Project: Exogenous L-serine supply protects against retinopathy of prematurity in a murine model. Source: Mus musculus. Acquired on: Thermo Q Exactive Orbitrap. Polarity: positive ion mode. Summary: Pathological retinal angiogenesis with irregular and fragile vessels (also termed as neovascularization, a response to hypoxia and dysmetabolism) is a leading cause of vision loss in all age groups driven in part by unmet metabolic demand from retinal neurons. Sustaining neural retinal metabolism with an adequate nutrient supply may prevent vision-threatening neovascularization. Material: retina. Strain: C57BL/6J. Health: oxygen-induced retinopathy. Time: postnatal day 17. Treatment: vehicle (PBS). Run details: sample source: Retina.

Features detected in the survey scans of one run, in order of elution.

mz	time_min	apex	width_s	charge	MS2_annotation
100.0759	3.91	3.5e5	18	-
235.9122	3.93	3.6e5	23	-
233.9141	3.99	4.0e5	25	-
124.0868	4.08	3.3e5	60	-
320.0425	4.23	1.5e6	31	-
233.0160	4.25	7.2e5	31	1
322.0407	4.25	6.2e5	31	1
128.0526	4.36	1.1e6	21	1
130.0682	4.36	5.2e5	23	-
123.0796	4.46	2.7e5	5	-
123.0301	4.50	9.0e5	6	-
250.0924	4.50	7.2e5	25	1
123.0795	4.52	1.2e6	5	-
123.0303	4.59	1.5e6	13	1
123.0550	4.63	1.5e8	17	1
80.0499	4.63	1.7e6	17	1
124.0521	4.65	1.0e6	19	1
96.0447	4.65	4.0e5	19	1
119.0604	4.67	8.1e5	17	1
151.0959	4.67	2.9e5	20	-
123.0799	4.71	1.2e6	11	1
98.0715	4.71	1.2e6	5	-
123.0296	4.71	7.0e5	6	-
110.0714	4.71	4.9e5	5	-
112.0870	4.71	4.7e5	5	-
97.0763	4.71	4.4e5	5	-
140.0814	4.71	4.1e5	5	-
137.0817	4.71	3.4e5	5	-
73.0765	4.71	3.3e5	5	-
101.0712	4.71	3.3e5	5	-
123.0310	4.75	6.4e5	8	-
153.0653	5.00	2.3e6	18	1
114.0914	5.00	5.3e5	142	-
154.0493	5.07	4.4e5	17	1
266.0617	5.07	3.0e5	31	-
233.9139	5.20	4.4e5	49	-
260.1846	5.22	1.5e6	32	1
256.2625	5.22	3.0e5	247	-
98.0715	5.26	1.3e6	5	-
101.0711	5.26	5.8e5	5	-
73.0765	5.26	5.7e5	5	-
112.0870	5.26	4.3e5	5	-
140.0814	5.26	4.3e5	5	-
110.0714	5.26	3.5e5	5	-
97.0763	5.26	3.2e5	5	-
84.0560	5.26	3.0e5	5	-
137.0818	5.26	2.9e5	5	-
122.0712	5.26	2.8e5	5	-
235.9121	5.33	4.2e5	50	-
122.0811	5.35	4.4e5	66	1
302.9163	5.37	8.4e5	11	1
223.9489	5.40	2.0e6	22	1
303.9241	5.40	2.7e5	17	-
113.0346	5.42	4.4e5	17	1
98.0715	5.46	1.4e6	5	-
101.0711	5.46	9.0e5	5	-
73.0765	5.46	5.6e5	7	-
112.0870	5.46	4.5e5	5	-
102.0664	5.46	3.5e5	5	-
87.0557	5.46	3.5e5	5	-
140.0814	5.46	3.5e5	5	-
117.0658	5.46	3.2e5	5	-
75.0558	5.46	3.0e5	7	-
84.0561	5.46	2.7e5	7	-
99.0555	5.46	2.7e5	7	-
271.9520	5.55	5.4e5	19	1
165.0209	5.55	5.2e5	80	-
90.0375	5.57	5.0e5	18	1
98.0715	5.61	8.3e5	5	-
124.0868	5.61	5.0e5	118	-
110.0714	5.61	4.6e5	5	-
112.0870	5.61	4.3e5	5	-
122.0712	5.61	3.8e5	5	-
97.0763	5.61	3.5e5	5	-
137.0818	5.61	3.0e5	5	-
140.0814	5.61	2.7e5	5	-
146.0266	5.66	5.7e5	21	1
130.0860	5.76	3.9e5	16	1
191.0477	5.79	1.5e7	21	1	C6H11N2O3S+
192.9847	5.79	9.2e5	10	1
239.9801	5.81	5.8e5	10	1
92.0372	5.85	4.0e5	684	-
268.1815	5.87	5.7e5	4	-
88.0219	5.92	3.3e6	39	1
136.0900	5.92	2.8e5	6	-
268.1797	5.98	5.9e5	5	-
268.1028	6.04	1.7e8	21	1
136.0614	6.04	3.5e7	21	1
134.0268	6.04	5.0e6	23	-
269.1007	6.04	2.3e6	21	1
138.0337	6.04	7.0e5	23	-
137.0584	6.04	5.4e5	21	-
124.0391	6.08	3.6e6	20	1
119.0352	6.08	6.5e5	20	1
91.0256	6.08	3.2e5	21	-
136.0332	6.08	2.9e5	7	-
268.1830	6.10	1.2e6	17	1
136.0905	6.10	3.1e5	11	-
270.1071	6.12	9.1e5	21	-
246.1692	6.14	1.5e7	22	1
180.0319	6.29	2.7e5	17	1
144.9817	6.35	4.2e6	114	-
235.9121	6.35	3.4e5	109	-
146.9798	6.43	1.9e6	114	-
221.1204	6.43	1.9e6	21	-
202.1066	6.43	9.2e5	21	-	C9H16NO4+
233.9139	6.43	3.9e5	111	-
184.0961	6.43	3.7e5	23	-
130.1315	6.45	3.8e5	5	-
137.0647	6.56	8.4e5	17	1
130.1586	6.60	9.6e7	18	1
220.1171	6.60	2.0e7	23	-	pantothenic acid, C9H17NO5 [M+H]+
242.0989	6.60	2.8e6	22	1
131.1558	6.60	2.7e5	18	-
139.0497	6.63	4.8e5	14	1
74.0969	6.67	3.1e6	5	1
73.0765	6.67	1.1e6	5	-
130.1853	6.67	8.7e5	6	1
98.0715	6.67	8.6e5	5	-
101.0711	6.67	7.2e5	5	-
130.1322	6.67	5.6e5	16	1
75.0557	6.67	3.2e5	5	-
126.0661	6.69	3.4e5	16	1
113.0346	6.71	2.1e6	15	1
137.0454	6.71	3.1e5	18	1
166.0717	6.73	2.1e6	15	1
150.0545	6.86	5.1e5	18	1
168.0650	6.86	4.0e5	18	1
100.0759	6.88	4.4e5	20	1
137.0739	7.07	1.0e6	10	1
85.0288	7.07	2.7e5	18	-
232.1534	7.09	2.3e7	22	1	C11H22NO4+
114.0662	7.09	1.6e7	15	1
137.0159	7.09	9.8e5	10	-
295.0652	7.09	8.0e5	14	1
273.0831	7.09	5.2e5	11	1
119.0352	7.09	5.1e5	16	1
182.1030	7.09	4.2e5	15	1
159.0272	7.12	5.2e6	16	1
110.0350	7.12	4.7e5	15	1
137.0453	7.14	1.1e8	16	1
138.0424	7.14	1.4e6	16	1
175.0010	7.16	6.3e5	16	1
150.1120	7.16	6.0e5	15	1
250.1037	7.16	3.3e5	11	-
137.0164	7.18	9.4e5	9	1
137.0749	7.22	6.6e5	5	-
302.1236	7.24	1.3e6	9	1
114.0551	7.24	2.7e5	15	-
312.1507	7.26	3.2e5	10	1
276.1795	7.29	8.3e5	18	1
120.0566	7.29	2.6e5	13	1
120.0807	7.35	2.6e7	17	1	C8H10N+
166.0856	7.35	2.5e7	17	1	C9H12NO2+
129.1044	7.35	7.7e6	15	-
103.0544	7.35	3.0e6	15	1
118.0652	7.35	1.1e6	17	1
111.0812	7.35	8.2e5	15	-
176.1128	7.37	8.4e6	15	-
175.1095	7.37	6.8e5	15	-
149.0593	7.37	2.6e5	15	-
128.1012	7.39	5.9e5	14	-
91.0546	7.39	3.0e5	15	-
114.0914	7.48	4.6e5	224	-
219.0967	7.50	1.2e6	12	1
122.0811	7.52	1.3e6	56	1
241.0785	7.52	5.5e5	12	1
104.0708	7.52	3.6e5	62	-
112.0506	7.56	3.9e6	14	1
137.0742	7.58	3.4e5	4	-
130.0497	7.63	1.1e6	19	1
137.0741	7.72	7.8e5	6	-
121.0720	7.72	3.0e5	13	-
537.1674	7.76	4.2e6	15	1
137.0161	7.78	9.6e5	16	1
137.0453	7.82	1.1e8	20	1
138.0424	7.82	1.5e6	20	1
269.0868	7.84	1.3e7	18	1
110.0350	7.84	7.2e5	20	1
119.0352	7.84	5.1e5	20	-
137.0172	7.89	3.4e5	8	-
559.1493	7.91	1.1e6	28	1
141.0654	7.98	1.6e6	16	1
95.0607	7.98	4.3e5	15	1
291.0688	8.00	3.0e6	26	1
307.0427	8.00	1.1e6	25	-
132.1016	8.03	2.2e7	16	1
86.0968	8.03	9.5e6	16	1
139.1185	8.03	4.4e6	16	1
92.1105	8.03	1.9e6	16	-
112.0506	8.03	1.1e6	14	1
189.0862	8.11	1.1e6	16	1	C7H13N2O4+
144.9817	8.13	4.1e6	56	1
218.1378	8.26	1.2e7	16	1
122.0811	8.26	1.1e6	56	-
198.0865	8.31	2.6e5	14	1
188.0699	8.41	1.7e7	15	1
205.0963	8.41	1.0e7	14	1	Tryptophan, C11H12N2O2 [M+H]+
145.0491	8.41	2.1e6	15	1
146.0596	8.41	1.5e6	14	1
144.0804	8.41	7.5e5	14	-
159.0913	8.41	5.3e5	13	1
227.0781	8.41	5.0e5	11	1
132.0806	8.41	3.9e5	13	1
162.0755	8.43	3.3e7	15	1	Glutamic acid gamma methyl ester, C6H11NO4 [M+H]+
130.0496	8.43	6.4e6	15	1
84.0448	8.43	5.4e6	15	1
116.0706	8.43	2.9e6	15	1
356.1453	8.49	3.5e5	9	1
152.0904	8.49	3.2e5	5	-
132.1016	8.54	1.1e7	16	1
86.0968	8.56	7.9e6	14	1
139.1187	8.56	5.0e6	14	-
92.1106	8.56	3.4e6	14	-
152.0561	8.58	4.1e7	16	1
135.0298	8.58	8.3e5	13	1
627.1852	8.58	2.9e5	11	1
153.0533	8.60	6.6e5	13	1
174.0380	8.62	3.4e6	16	1
190.0118	8.62	6.3e5	16	1
325.0868	8.62	6.2e5	13	1
152.0215	8.62	3.1e5	12	-
153.0402	8.65	3.6e5	12	1
150.0579	8.67	2.4e7	13	1
133.0315	8.67	9.7e6	13	1
156.0715	8.67	7.3e6	12	1
104.0530	8.67	2.8e6	13	1
138.0482	8.67	2.6e6	12	-
102.0552	8.67	4.5e5	13	1
87.0267	8.67	3.1e5	12	-
109.0634	8.69	7.0e5	12	-
395.1409	8.69	4.9e5	9	1
487.1768	8.76	2.0e6	11	1
158.1170	8.76	6.9e5	13	1
124.0868	8.76	5.8e5	16	-
157.0603	8.76	4.2e5	12	1
112.0506	8.80	1.5e7	16	1
266.0736	8.80	6.4e5	12	1
139.0498	8.83	5.2e6	9	1	Urocanic acid, C6H6N2O2 [M+H]+
244.0919	8.83	3.9e6	16	1
229.1538	8.83	8.0e5	15	1
121.0396	8.83	3.0e5	8	-
241.1537	8.91	1.4e6	19	1
165.0209	8.91	8.3e5	41	1
189.0571	8.94	6.5e5	44	1
120.0111	8.96	3.3e5	41	-
141.0654	9.01	5.6e6	10	1
123.0552	9.01	2.8e6	10	1
166.0718	9.01	4.9e5	12	1
95.0607	9.01	4.0e5	10	1
81.0452	9.01	3.5e5	11	-
262.1639	9.03	1.7e6	14	1	CAR 5:0;O, C12H23NO5 [M+H]+
589.1711	9.05	2.9e5	21	1
152.0906	9.10	4.9e5	9	1
152.0228	9.10	4.4e5	16	1
284.0977	9.12	3.1e7	16	1	C10H14N5O5+
135.0298	9.12	2.0e6	14	1
279.1000	9.12	1.2e6	9	1	C10H19N2O5S+
567.1891	9.12	1.1e6	13	1
153.0533	9.12	9.7e5	16	1
153.0402	9.12	4.9e5	16	-
110.0350	9.12	4.8e5	16	1
285.0953	9.12	3.9e5	16	-
119.0161	9.12	2.7e5	13	1
152.0561	9.14	5.5e7	16	1
291.1173	9.16	9.7e5	9	1
152.0220	9.18	4.8e5	13	1
133.0605	9.18	4.2e5	9	1
115.0502	9.18	3.7e5	9	-
322.0536	9.27	6.2e5	28	-
306.0797	9.29	1.9e6	25	-	C10H13N5NaO5+
168.0683	9.29	9.4e5	95	-
130.0860	9.33	2.1e6	16	1
84.0812	9.33	7.2e5	17	1
334.1385	9.38	3.1e5	9	1
204.0706	9.44	1.8e6	8	-
144.1015	9.49	2.4e6	29	-
204.1782	9.49	3.3e5	7	-
118.0627	9.51	1.4e6	14	1
204.1221	9.53	4.1e8	14	1	Acetylcarnitine, C9H17NO4 [M+H]+
85.0288	9.53	9.1e6	14	1
205.1198	9.53	1.5e6	14	-
145.0491	9.53	8.1e5	14	1
321.2010	9.53	3.5e5	10	-
205.0713	9.53	2.9e5	14	-
118.0862	9.56	1.3e8	14	1
119.0895	9.56	7.5e6	14	1
204.0690	9.56	3.3e6	11	1
127.0500	9.58	4.1e5	10	-
269.0386	9.58	3.1e5	9	-
118.1090	9.60	1.2e6	12	-
247.0567	9.60	6.7e5	8	-
148.0963	9.60	5.8e5	12	-
126.0660	9.60	3.2e5	12	-
249.0530	9.65	4.7e5	7	-
204.1761	9.69	6.5e5	6	-
138.0247	9.74	4.7e5	9	1
138.0545	9.77	5.1e7	13	1	C7H8NO2+
248.1482	9.77	1.7e7	13	1	CAR 4:0;O, C11H21NO5 [M+H]+
282.1185	9.79	5.4e6	10	1
150.0770	9.79	1.0e6	10	1
141.9987	9.79	6.8e5	10	-
149.0228	9.79	3.1e5	9	1
72.0813	9.81	1.6e7	13	1
124.0999	9.84	3.7e6	14	-
77.0917	9.84	2.8e6	12	-
138.0844	9.84	3.4e5	9	1
138.0256	9.86	2.8e5	14	-
136.0753	9.91	1.0e7	14	1
123.0439	9.91	4.8e6	14	1
95.0494	9.91	1.3e6	14	1
121.0647	9.91	3.1e5	14	1
182.0805	9.93	2.4e7	14	1	C9H12NO3+
165.0540	9.93	7.3e6	14	1
119.0491	9.93	2.9e6	14	1
91.0546	9.93	2.7e6	14	1
147.0436	9.93	2.2e6	14	1
145.0991	9.93	1.5e6	12	-
118.0653	9.93	8.1e5	14	1
127.0758	9.93	3.1e5	14	-
259.0914	9.93	2.7e5	9	1
192.1076	9.96	4.6e6	12	-
174.0843	9.96	1.0e6	12	-
130.0674	9.96	5.8e5	11	-
168.0683	10.00	5.9e5	78	1
245.1599	10.02	1.2e6	12	1
229.1174	10.02	2.7e5	12	1
144.9817	10.04	4.4e6	139	1
198.0423	10.08	1.2e6	8	1
173.0915	10.08	5.9e5	10	1
152.0371	10.08	4.1e5	8	1
220.0241	10.08	2.8e5	8	1
130.0860	10.11	3.3e7	12	1
84.0812	10.11	8.4e6	12	1
233.9139	10.11	3.2e5	110	-
235.9121	10.13	3.0e5	112	1
274.0910	10.13	2.8e5	8	1
104.0707	10.22	2.1e7	12	1
348.0691	10.22	1.4e6	9	1
105.0740	10.22	9.9e5	12	1
268.1029	10.22	3.4e5	25	1
311.1225	10.28	3.5e5	10	1
249.0530	10.31	1.0e6	8	1
130.0497	10.33	1.1e6	7	1
190.0703	10.33	8.3e5	7	1
212.0521	10.33	7.0e5	7	1
180.0682	10.33	3.2e5	11	1
84.0448	10.33	3.2e5	8	-
192.0318	10.38	2.8e6	11	1
146.0266	10.38	1.3e6	11	1
189.0863	10.38	5.0e5	10	1
196.0389	10.38	4.5e5	10	1
100.0218	10.38	3.2e5	10	1
214.0136	10.38	3.1e5	9	1
385.1273	10.47	1.5e6	13	1
158.0919	10.47	5.5e5	11	1
136.0615	10.47	2.9e5	14	1
148.0599	10.54	3.1e5	34	1
176.0547	10.57	1.0e7	7	1
198.0365	10.57	7.0e6	7	1
134.0444	10.57	5.9e6	7	1
158.0442	10.57	4.4e6	7	1
384.1134	10.57	2.4e6	10	1
88.0397	10.57	2.3e6	7	1
189.1227	10.57	1.8e6	10	1
130.0497	10.57	1.1e6	7	1
116.0342	10.57	4.4e5	7	-
161.0915	10.57	3.2e5	11	1
116.0930	10.68	1.1e6	7	-
116.0475	10.73	1.4e6	6	1
204.0858	10.73	3.2e5	16	1
70.0549	10.73	3.0e5	8	-
560.0775	10.73	3.0e5	15	1
608.0873	10.75	5.0e5	16	1
116.0704	10.77	1.5e8	13	1
70.0656	10.77	2.2e7	13	1
122.0842	10.77	2.0e7	12	-
75.0760	10.77	2.4e6	13	-
71.0690	10.77	1.0e6	13	-
121.0809	10.77	5.7e5	13	-
117.0676	10.79	4.4e5	13	1
116.0480	10.81	1.5e6	8	1
70.0552	10.81	2.8e5	8	-
116.0930	10.86	1.3e6	7	-
124.0867	10.90	6.0e5	45	-
146.0807	10.92	1.6e6	11	1
116.0484	10.92	3.9e5	5	-
100.0759	10.92	2.9e5	12	-
170.0917	10.97	1.5e6	39	-	C7H12N3O2+
166.0526	10.97	7.5e5	11	1
355.0726	10.99	1.9e6	15	1
104.0708	10.99	1.6e6	14	1
132.0652	10.99	5.9e5	11	1
160.0963	10.99	5.0e5	15	1
332.5605	11.01	2.0e6	14	1
664.1144	11.04	2.2e6	14	1
333.0623	11.04	3.9e5	12	2
123.0551	11.06	1.4e6	14	1
175.1071	11.09	3.1e6	11	1
143.0811	11.11	5.5e6	11	1
